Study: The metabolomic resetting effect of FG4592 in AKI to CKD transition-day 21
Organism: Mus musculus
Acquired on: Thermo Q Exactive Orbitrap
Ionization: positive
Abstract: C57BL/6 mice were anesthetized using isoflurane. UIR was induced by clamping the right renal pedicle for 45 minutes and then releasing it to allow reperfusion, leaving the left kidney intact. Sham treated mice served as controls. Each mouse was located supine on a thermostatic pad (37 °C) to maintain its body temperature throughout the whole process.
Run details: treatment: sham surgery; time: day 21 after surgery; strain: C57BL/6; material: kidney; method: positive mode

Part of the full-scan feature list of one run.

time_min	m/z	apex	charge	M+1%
5.31	262.2	1.7e6	-	-
5.31	145.0	1.6e6	-	-
5.31	166.1	7.5e5	-	-
5.31	128.0	1.9e5	-	-
5.34	155.0	1.6e6	-	-
5.34	199.2	1.0e6	1	14
5.34	129.1	6.7e5	-	-
5.34	153.0	5.3e5	-	-
5.34	128.1	4.3e5	-	-
5.34	245.1	3.9e5	-	-
5.34	322.1	3.3e5	-	-
5.34	160.0	3.2e5	-	-
5.34	99.5	2.9e5	-	-
5.34	154.0	2.7e5	-	-
5.36	232.1	2.7e6	1	12
5.36	308.1	9.3e5	1	17
5.36	144.1	6.2e5	-	-
5.36	274.2	4.0e5	-	-
5.36	195.1	3.8e5	-	-
5.36	139.1	2.5e5	-	-
5.36	168.1	2.4e5	-	-
5.36	100.1	2.1e5	-	-
5.39	127.0	1.5e6	-	-
5.39	98.5	1.3e6	-	-
5.39	115.0	4.7e5	-	-
5.39	237.2	4.0e5	-	-
5.39	140.1	3.5e5	-	-
5.39	208.1	2.2e5	-	-
5.39	221.2	2.1e5	-	-
5.39	179.1	1.8e5	-	-
5.41	102.1	1.7e6	-	-
5.41	271.1	3.6e5	-	-
5.41	245.2	3.4e5	-	-
5.41	174.1	2.1e5	-	-
5.41	204.1	1.9e5	-	-
5.44	153.0	1.9e6	-	-
5.44	102.1	1.6e6	-	-
5.44	123.1	1.4e6	-	-
5.44	127.1	7.8e5	-	-
5.44	310.2	3.2e5	1	17
5.44	98.1	2.6e5	-	-
5.44	182.1	2.5e5	-	-
5.46	128.1	1.1e6	-	-
5.46	151.1	6.8e5	-	-
5.46	193.0	6.1e5	-	-
5.46	217.2	4.9e5	-	-
5.46	128.1	3.6e5	-	-
5.46	221.1	3.3e5	-	-
5.46	187.1	3.1e5	-	-
5.46	137.1	2.7e5	-	-
5.46	180.1	2.0e5	-	-
5.49	298.1	1.6e6	-	-
5.49	123.1	1.5e6	-	-
5.49	177.1	6.0e5	-	-
5.49	166.1	5.1e5	-	-
5.49	158.1	3.6e5	-	-
5.52	285.1	2.0e6	-	-
5.52	102.1	9.9e5	-	-
5.52	199.2	9.3e5	-	-
5.52	166.1	9.2e5	-	-
5.52	282.1	4.9e5	-	-
5.54	190.0	9.4e5	1	14
5.54	156.0	7.9e5	-	-
5.54	136.1	6.6e5	-	-
5.54	326.1	5.0e5	-	-
5.54	146.1	4.9e5	-	-
5.54	167.0	3.0e5	-	-
5.54	221.2	2.1e5	-	-
5.54	276.1	1.9e5	-	-
5.57	205.1	2.1e6	-	-
5.57	194.1	2.0e6	-	-
5.57	297.0	1.9e6	-	-
5.57	153.0	6.9e5	-	-
5.57	208.1	4.5e5	-	-
5.59	127.0	1.6e6	-	-
5.59	247.1	1.5e6	1	8
5.59	113.0	1.3e6	-	-
5.59	151.1	4.5e5	1	18
5.59	263.1	3.8e5	-	-
5.59	169.1	3.3e5	-	-
5.59	89.5	2.1e5	-	-
5.62	250.1	2.3e6	1	9
5.62	101.1	1.8e6	1	5
5.62	102.1	1.8e6	-	-
5.62	136.1	8.5e5	-	-
5.62	158.1	5.0e5	-	-
5.62	237.2	3.5e5	-	-
5.62	137.1	2.5e5	-	-
5.62	171.1	2.3e5	-	-
5.64	102.1	1.3e6	-	-
5.64	151.1	6.8e5	1	12
5.64	144.1	6.3e5	-	-
5.64	282.1	2.8e5	-	-
5.64	210.1	2.1e5	-	-
5.64	274.2	2.1e5	-	-
5.64	185.1	2.1e5	-	-
5.64	157.0	1.9e5	-	-
5.67	171.1	2.2e6	-	-
5.67	279.1	2.0e6	-	-
5.67	144.1	1.3e6	-	-
5.67	166.1	1.2e6	-	-
5.67	367.1	6.3e5	-	-
5.67	222.1	6.2e5	-	-
5.67	138.1	4.9e5	-	-
5.67	120.1	4.1e5	-	-
5.67	167.0	3.1e5	-	-
5.67	158.0	3.1e5	-	-
5.67	251.1	2.8e5	-	-
5.67	142.1	2.7e5	-	-
5.67	153.1	2.3e5	-	-
5.69	126.1	8.9e5	-	-
5.69	114.1	5.5e5	-	-
5.69	136.1	4.2e5	-	-
5.69	209.1	3.8e5	-	-
5.69	211.1	1.8e5	-	-
5.72	155.0	2.1e6	-	-
5.72	103.1	1.6e6	-	-
5.72	391.3	9.8e5	-	-
5.72	107.0	7.4e5	-	-
5.72	166.0	4.5e5	-	-
5.72	125.1	4.2e5	-	-
5.72	139.0	2.7e5	-	-
5.72	190.1	2.6e5	-	-
5.72	184.1	2.1e5	-	-
5.74	149.1	3.5e6	1	12
5.74	103.1	2.5e6	-	-
5.74	328.1	2.3e6	1	19
5.74	194.1	1.4e6	-	-
5.74	224.1	9.8e5	1	13
5.74	93.1	9.1e5	-	-
5.74	111.1	6.3e5	-	-
5.74	153.0	5.8e5	-	-
5.74	221.1	5.7e5	-	-
5.74	91.0	5.0e5	-	-
5.74	208.1	4.9e5	-	-
5.74	169.1	4.2e5	-	-
5.74	150.1	3.6e5	-	-
5.74	278.1	3.3e5	-	-
5.74	154.0	2.9e5	-	-
5.74	266.0	2.7e5	-	-
5.74	244.2	2.5e5	-	-
5.74	116.1	2.3e5	-	-
5.74	197.1	2.0e5	-	-
5.77	118.1	3.2e6	1	12
5.77	103.1	3.0e6	-	-
5.77	166.1	2.8e6	-	-
5.77	444.2	1.9e6	1	28
5.77	167.1	1.7e6	-	-
5.77	162.1	1.4e6	-	-
5.77	230.1	1.4e6	-	-
5.77	207.1	1.3e6	-	-
5.77	166.1	1.2e6	-	-
5.77	310.1	9.4e5	-	-
5.77	166.1	5.3e5	-	-
5.77	138.1	5.2e5	-	-
5.77	148.1	4.1e5	-	-
5.77	232.2	3.8e5	-	-
5.77	169.1	3.6e5	-	-
5.77	262.2	3.4e5	-	-
5.77	154.1	3.0e5	-	-
5.77	277.1	2.8e5	-	-
5.77	361.1	2.8e5	-	-
5.77	188.1	2.2e5	-	-
5.77	164.1	2.1e5	-	-
5.77	303.1	2.0e5	-	-
5.79	131.0	2.6e6	-	-
5.79	171.1	1.8e6	-	-
5.79	156.0	1.2e6	1	7
5.79	124.0	9.4e5	-	-
5.79	172.1	7.1e5	-	-
5.79	158.1	4.6e5	-	-
5.79	130.0	4.0e5	-	-
5.79	206.1	3.9e5	-	-
5.79	286.2	3.7e5	-	-
5.79	187.1	3.7e5	-	-
5.79	133.1	3.3e5	-	-
5.79	140.1	3.1e5	-	-
5.79	169.1	3.0e5	-	-
5.79	354.1	2.4e5	-	-
5.79	217.2	2.4e5	-	-
5.79	134.1	2.4e5	-	-
5.79	176.1	2.1e5	-	-
5.82	267.1	2.6e6	-	-
5.82	290.2	1.5e6	-	-
5.82	237.1	1.2e6	1	9
5.82	128.1	1.2e6	-	-
5.82	240.1	1.1e6	-	-
5.82	144.1	9.5e5	-	-
5.82	149.1	9.3e5	-	-
5.82	143.0	8.0e5	-	-
5.82	114.1	6.3e5	-	-
5.82	103.1	5.0e5	-	-
5.82	221.1	4.4e5	-	-
5.82	143.0	3.6e5	-	-
5.82	409.1	2.8e5	-	-
5.82	171.1	2.4e5	-	-
5.82	289.1	2.3e5	-	-
5.82	153.1	2.1e5	-	-
5.84	137.0	3.1e6	-	-
5.84	130.1	7.0e5	-	-
